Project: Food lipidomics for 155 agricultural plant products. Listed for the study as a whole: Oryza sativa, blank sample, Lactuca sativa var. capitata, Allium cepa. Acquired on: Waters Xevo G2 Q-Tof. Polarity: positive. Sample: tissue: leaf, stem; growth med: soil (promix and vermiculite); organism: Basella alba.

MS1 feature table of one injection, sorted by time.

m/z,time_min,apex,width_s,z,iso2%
767.648,8.42,3.6e2,4,-,-
965.831,8.43,1.5e3,5,-,-
886.788,8.43,1.4e3,7,-,-
995.848,8.43,8.7e2,5,-,-
989.825,8.43,6.6e2,5,-,-
301.217,8.43,4.0e2,3,-,-
732.668,8.43,3.4e2,6,-,-
966.840,8.44,1.6e3,7,1,-
688.495,8.44,1.2e3,3,1,-
171.145,8.44,6.6e2,8,-,-
241.201,8.44,5.1e2,4,-,-
718.548,8.44,4.8e2,4,-,-
710.477,8.44,3.4e2,9,-,-
851.781,8.45,7.6e2,2,-,-
1202.328,8.45,7.2e2,6,1,-
762.725,8.45,7.2e2,3,-,-
1205.326,8.45,6.1e2,6,1,35
749.609,8.45,5.8e2,3,-,-
930.763,8.45,4.7e2,7,-,-
156.138,8.45,4.4e2,2,-,-
995.864,8.45,1.6e3,4,-,-
952.829,8.45,8.3e2,5,-,-
1036.882,8.45,7.9e2,4,1,-
978.836,8.45,7.3e2,4,-,-
1204.364,8.45,6.6e2,2,-,-
1202.348,8.45,5.8e2,4,-,-
914.789,8.45,5.1e2,7,-,-
407.367,8.45,4.2e2,4,-,-
718.533,8.45,4.2e2,4,-,-
691.502,8.45,3.7e2,3,-,-
938.828,8.45,3.4e2,8,-,-
886.776,8.46,1.4e3,5,1,-
966.862,8.46,1.2e3,5,-,-
977.809,8.46,8.8e2,7,-,-
114.090,8.46,7.6e2,3,-,-
183.146,8.46,5.0e2,4,-,-
872.705,8.46,4.5e2,5,-,-
155.116,8.46,4.3e2,3,-,-
987.883,8.46,3.7e2,4,-,-
713.484,8.46,3.5e2,6,-,-
878.801,8.46,3.3e2,2,-,-
792.560,8.47,1.7e3,3,-,-
758.572,8.47,1.1e3,7,-,-
894.548,8.47,8.8e2,15,-,-
784.589,8.47,7.6e2,4,-,-
863.775,8.47,7.1e2,5,-,-
895.526,8.47,7.0e2,4,-,-
892.532,8.47,6.7e2,4,-,-
908.535,8.47,4.8e2,2,-,-
780.563,8.47,4.3e2,12,-,-
573.490,8.47,3.6e2,4,-,-
974.850,8.47,8.5e2,3,-,-
716.519,8.47,6.7e2,10,-,-
760.579,8.47,6.4e2,11,-,-
782.566,8.47,5.8e2,20,-,-
392.282,8.47,4.6e2,17,-,-
407.356,8.47,4.5e2,3,-,-
1036.910,8.47,4.0e2,3,-,-
170.129,8.48,1.6e3,30,-,-
893.527,8.48,1.2e3,5,-,-
852.793,8.48,5.3e2,4,-,-
706.638,8.48,4.7e2,5,-,-
575.499,8.48,4.6e2,2,-,-
125.103,8.48,3.8e2,5,-,-
691.514,8.48,3.2e2,3,-,-
712.488,8.49,7.9e2,31,-,-
904.840,8.49,5.3e2,3,-,-
926.780,8.49,5.2e2,6,-,-
756.540,8.49,4.5e2,3,-,-
761.595,8.49,4.2e2,3,-,-
279.161,8.49,4.1e2,22,-,-
824.779,8.49,3.5e2,4,-,-
951.828,8.49,3.5e2,9,-,-
838.783,8.49,3.4e2,14,-,-
158.155,8.49,3.3e2,14,-,-
919.828,8.50,1.0e3,3,-,-
862.770,8.50,9.8e2,7,-,-
869.701,8.50,6.2e2,4,-,-
785.577,8.50,4.6e2,16,-,-
692.516,8.50,4.1e2,2,-,-
913.823,8.50,3.6e2,10,-,-
873.588,8.50,3.6e2,12,-,-
786.595,8.51,6.2e2,7,-,-
427.381,8.51,6.0e2,17,-,-
1218.014,8.51,3.8e2,7,-,-
782.755,8.53,7.9e2,6,-,-
1143.380,8.53,4.0e2,7,-,-
713.499,8.53,3.6e2,12,-,-
1145.365,8.53,3.2e2,3,-,-
199.166,8.54,4.2e2,14,-,-
905.841,8.54,3.2e2,7,-,-
688.485,8.56,1.7e3,9,-,-
1005.894,8.56,1.2e3,7,-,-
811.754,8.56,9.5e2,12,-,-
874.574,8.56,4.9e2,8,-,-
895.720,8.58,1.4e3,7,1,-
948.834,8.58,9.2e2,5,-,-
786.617,8.58,5.8e2,6,-,-
976.847,8.58,5.1e2,6,-,-
962.820,8.58,4.1e2,9,-,-
893.563,8.58,4.1e2,8,-,-
772.710,8.58,3.9e2,6,-,-
931.795,8.58,3.6e2,11,-,-
962.864,8.58,3.3e2,12,-,-
686.644,8.60,1.4e3,7,-,-
991.861,8.60,1.3e3,10,1,-
714.501,8.60,5.7e2,11,-,-
949.822,8.60,4.7e2,5,-,-
912.779,8.60,4.0e2,7,-,-
710.478,8.60,3.9e2,11,-,-
932.815,8.60,3.8e2,8,-,-
1003.830,8.60,3.4e2,9,-,-
1094.972,8.60,3.3e2,8,-,-
836.776,8.62,1.1e3,7,-,-
1116.983,8.62,5.1e2,10,-,-
873.571,8.62,3.4e2,7,-,-
1030.894,8.63,1.2e3,10,1,-
975.856,8.63,4.7e2,9,-,-
901.651,8.63,3.2e2,7,-,-
836.756,8.66,1.5e3,8,-,-
914.812,8.66,1.4e3,7,-,-
690.511,8.66,1.4e3,11,-,-
956.820,8.66,8.9e2,9,-,-
921.736,8.66,8.8e2,9,1,-
1123.941,8.66,8.8e2,5,-,-
956.863,8.66,8.3e2,10,-,-
1018.891,8.66,7.2e2,8,-,-
995.857,8.66,6.1e2,8,-,-
986.885,8.66,5.9e2,6,-,-
922.719,8.66,5.9e2,7,-,-
301.215,8.66,4.7e2,6,-,-
1040.908,8.66,3.7e2,12,-,-
988.816,8.66,3.5e2,9,-,-
980.842,8.66,3.3e2,7,-,-
690.499,8.68,8.1e2,8,-,-
183.148,8.68,7.5e2,8,-,-
1122.949,8.68,7.1e2,7,-,-
758.566,8.68,6.6e2,12,-,-
756.551,8.68,4.1e2,6,-,-
907.519,8.68,3.6e2,8,-,-
714.510,8.69,8.5e2,9,-,-
1122.970,8.69,6.5e2,9,-,-
671.450,8.69,6.4e2,6,-,-
975.821,8.69,6.2e2,7,-,-
1014.851,8.69,3.6e2,10,-,-
982.851,8.69,3.2e2,12,-,-
710.466,8.69,3.2e2,6,-,-
710.676,8.70,9.1e2,8,-,-
988.874,8.70,8.2e2,6,-,-
682.648,8.70,7.2e2,6,1,-
736.690,8.70,5.4e2,9,1,-
716.528,8.70,5.3e2,3,-,-
693.443,8.70,4.2e2,4,-,-
957.830,8.71,7.0e2,15,-,-
708.662,8.71,5.3e2,7,-,-
690.623,8.71,4.7e2,4,-,-
1018.875,8.71,4.4e2,9,-,-
921.696,8.71,3.8e2,4,-,-
1031.919,8.71,3.8e2,6,-,-
691.626,8.71,3.6e2,7,-,-
892.542,8.71,3.4e2,10,-,-
710.703,8.71,3.2e2,8,-,-
114.088,8.72,3.9e2,8,-,-
724.694,8.72,3.2e2,3,-,-
862.773,8.73,9.0e2,5,-,-
760.581,8.73,4.3e2,6,-,-
988.836,8.73,3.7e2,3,-,-
967.837,8.74,1.3e3,8,-,-
1020.885,8.74,1.2e3,2,-,-
863.788,8.74,7.6e2,9,-,-
955.857,8.74,7.4e2,4,-,-
171.148,8.74,5.7e2,5,-,-
392.289,8.74,4.5e2,12,-,-
784.570,8.75,9.7e2,11,-,-
931.763,8.75,4.5e2,5,-,-
940.819,8.76,7.8e2,4,-,-
792.549,8.76,4.6e2,6,-,-
129.098,8.76,4.0e2,6,-,-
908.518,8.76,3.2e2,7,-,-
954.844,8.77,9.0e2,4,-,-
889.801,8.77,9.0e2,8,-,-
1042.900,8.77,5.6e2,5,1,-
873.575,8.77,4.2e2,8,-,-
427.382,8.78,5.7e2,3,-,-
985.879,8.78,5.0e2,4,-,-
759.582,8.78,4.5e2,3,-,-
1117.968,8.78,4.2e2,7,-,-
715.516,8.78,3.7e2,4,-,-
156.135,8.78,3.6e2,10,-,-
1149.943,8.78,3.5e2,3,-,-
338.340,8.78,3.3e2,9,-,-
826.772,8.78,1.7e3,2,-,-
986.882,8.78,9.8e2,3,-,-
940.857,8.78,6.4e2,4,-,-
996.878,8.78,4.6e2,1,-,-
704.637,8.78,3.8e2,5,-,-
706.631,8.78,3.5e2,2,-,-
984.862,8.79,9.2e2,2,-,-
183.148,8.79,6.1e2,3,-,-
782.559,8.79,5.0e2,6,-,-
